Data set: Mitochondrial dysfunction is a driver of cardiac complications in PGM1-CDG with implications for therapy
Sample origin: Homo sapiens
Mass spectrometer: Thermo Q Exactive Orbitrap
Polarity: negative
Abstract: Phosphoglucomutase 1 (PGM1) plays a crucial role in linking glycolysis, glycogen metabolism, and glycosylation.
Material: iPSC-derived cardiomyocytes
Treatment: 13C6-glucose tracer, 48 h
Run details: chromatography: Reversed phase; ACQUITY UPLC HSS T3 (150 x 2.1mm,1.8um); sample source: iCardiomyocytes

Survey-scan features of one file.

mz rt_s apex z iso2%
145.062 488 1.3e6 - -
162.894 488 9.4e5 - -
218.981 488 7.4e5 - -
240.122 488 7.2e5 - -
222.015 488 5.3e5 - -
115.921 489 9.9e6 - -
103.040 489 7.7e6 1 -
178.973 489 2.8e6 - -
185.043 489 2.3e6 - -
89.025 489 2.2e6 - -
114.934 489 1.7e6 - -
132.924 489 1.4e6 - -
172.958 489 9.7e5 - -
156.001 489 5.7e5 - -
171.028 489 5.4e5 - -
260.975 489 5.0e5 - -
283.028 489 4.5e5 - -
159.122 489 5.7e5 - -
221.955 489 5.1e5 - -
237.971 490 6.4e5 - -
174.947 490 5.1e5 - -
334.080 490 4.8e5 - -
236.980 491 4.8e5 - -
169.012 491 1.0e6 - -
160.893 493 6.0e5 - -
295.929 497 7.6e5 - -
330.132 497 6.6e5 - -
131.944 497 5.2e5 - -
292.934 498 7.2e5 - -
160.999 499 6.4e5 - -
165.837 499 5.4e6 - -
187.885 499 4.7e6 - -
211.929 500 8.3e6 - -
130.944 500 4.2e6 - -
116.972 500 3.3e6 - -
213.926 500 2.7e6 - -
293.932 500 2.4e6 - -
184.906 500 9.1e5 - -
113.926 500 5.1e5 - -
118.970 501 1.1e6 - -
300.139 501 8.3e5 1 -
298.142 502 2.6e6 - -
124.895 502 4.6e5 - -
134.895 503 1.2e7 - -
165.837 503 7.2e6 - -
191.879 503 6.4e5 - -
130.957 504 2.1e6 - -
192.959 504 4.5e5 - -
187.885 505 5.6e6 - -
189.882 505 3.9e6 - -
130.869 505 9.2e5 - -
132.954 505 8.2e5 - -
163.840 506 8.1e6 - -
234.085 506 8.7e5 - -
115.921 507 8.2e6 - -
99.009 507 6.0e5 - -
212.928 508 1.0e6 - -
136.892 510 5.6e6 - -
160.861 511 5.0e5 - -
165.837 511 9.5e6 - -
115.921 511 9.4e6 - -
92.928 511 2.7e6 - -
94.925 511 2.0e6 - -
272.155 511 2.0e6 - -
128.872 511 1.6e6 - -
194.095 511 1.6e6 - -
232.087 511 1.4e6 1 -
210.931 513 6.3e6 1 18
187.885 513 5.4e6 - -
214.924 513 1.1e6 - -
141.017 514 1.4e7 - -
215.033 514 4.4e5 - -
96.970 515 1.1e7 - -
139.043 515 3.1e6 - -
115.921 516 8.5e6 - -
188.882 517 5.8e5 - -
136.892 517 8.4e6 - -
196.092 517 5.2e5 - -
72.943 519 7.1e6 - -
96.970 520 1.4e7 - -
136.892 520 1.2e7 - -
141.017 520 1.1e7 - -
163.840 520 1.0e7 - -
70.946 520 7.7e6 - -
162.843 520 6.8e6 - -
127.874 520 4.4e6 - -
167.834 520 3.5e6 - -
186.887 520 2.4e6 - -
212.927 520 1.7e6 - -
129.869 520 1.7e6 - -
274.152 520 1.3e6 - -
131.866 520 1.1e6 - -
190.879 520 6.1e5 - -
129.871 520 2.6e6 - -
188.884 520 1.3e6 - -
216.093 521 1.9e6 1 -
146.028 521 7.2e5 - -
136.892 522 1.4e7 - -
165.837 524 1.0e7 - -
119.035 524 6.6e6 - -
135.895 524 5.2e6 - -
164.839 524 5.2e6 - -
186.887 524 2.2e6 - -
166.835 524 2.1e6 - -
168.832 524 8.8e5 - -
245.043 525 2.9e6 1 -
251.063 525 1.8e6 - -
164.838 525 1.4e6 - -
248.053 525 8.3e5 - -
197.808 526 8.0e6 - -
166.836 526 1.5e6 - -
218.090 526 1.2e6 - -
195.811 526 5.8e6 - -
116.929 527 9.7e6 - -
197.808 528 9.7e6 - -
164.839 528 4.5e6 - -
327.233 528 5.1e5 1 -
135.895 528 6.8e6 - -
308.098 528 6.9e5 - -
214.113 528 6.6e5 - -
317.128 528 5.1e5 - -
132.946 529 1.0e7 - -
265.042 530 6.2e6 - -
78.959 530 5.4e6 - -
225.840 530 2.0e6 - -
264.039 530 5.2e5 - -
189.864 531 1.5e6 - -
197.808 531 9.4e6 - -
132.900 531 3.4e6 - -
363.018 531 1.7e6 - -
399.948 531 1.4e6 1 71
195.051 532 9.9e5 - -
460.996 532 5.3e5 - -
176.936 533 9.4e6 - -
196.895 533 7.7e6 - -
191.861 533 4.9e5 - -
195.811 534 1.1e7 - -
78.959 534 1.0e7 - -
292.923 534 8.2e6 - -
390.899 534 1.8e6 - -
188.866 534 1.1e6 - -
287.840 534 6.2e5 - -
174.947 534 6.1e5 - -
134.897 534 4.7e5 - -
132.900 534 4.4e6 - -
153.869 534 1.8e6 - -
227.837 534 1.4e6 - -
155.866 534 1.1e6 - -
488.877 534 6.7e5 - -
270.139 534 5.4e5 - -
158.925 534 4.8e5 - -
163.025 534 4.6e5 - -
135.895 535 9.6e6 1 32
191.020 535 1.0e6 - -
510.860 535 8.7e5 - -
138.890 535 7.3e5 - -
197.808 535 1.4e7 - -
195.811 535 1.1e7 1 -
412.882 535 1.8e6 - -
150.890 535 4.7e5 - -
146.046 536 1.2e7 1 18
134.943 536 9.1e6 - -
148.053 536 4.3e6 - -
164.839 536 3.2e6 - -
149.056 536 2.4e6 1 -
314.905 536 2.3e6 - -
122.907 536 1.6e6 - -
140.917 536 8.8e5 - -
151.063 536 8.1e5 - -
116.035 536 7.4e5 - -
176.894 536 6.2e5 - -
224.843 536 5.1e5 - -
173.057 536 5.0e5 - -
234.802 537 1.7e6 - -
236.799 537 1.6e6 - -
232.801 537 1.1e6 - -
233.800 537 1.1e6 - -
238.801 537 6.7e5 - -
160.842 537 6.3e5 - -
198.918 537 5.7e5 - -
124.991 537 5.6e5 - -
134.943 537 7.7e6 - -
128.035 538 6.0e6 - -
74.940 538 3.9e6 - -
164.839 538 3.6e6 - -
204.092 538 1.8e6 - -
200.098 539 1.4e7 1 67
256.160 539 6.9e6 1 66
144.035 539 7.8e5 - -
260.154 539 7.6e5 1 -
418.229 539 6.5e5 1 -
255.098 539 5.5e5 - -
92.035 539 3.7e6 - -
420.226 539 8.2e5 1 48
253.101 539 5.4e5 - -
364.163 539 5.3e5 - -
146.032 539 5.3e5 - -
180.860 540 5.4e5 - -
230.801 541 9.8e5 - -
89.024 542 9.5e6 - -
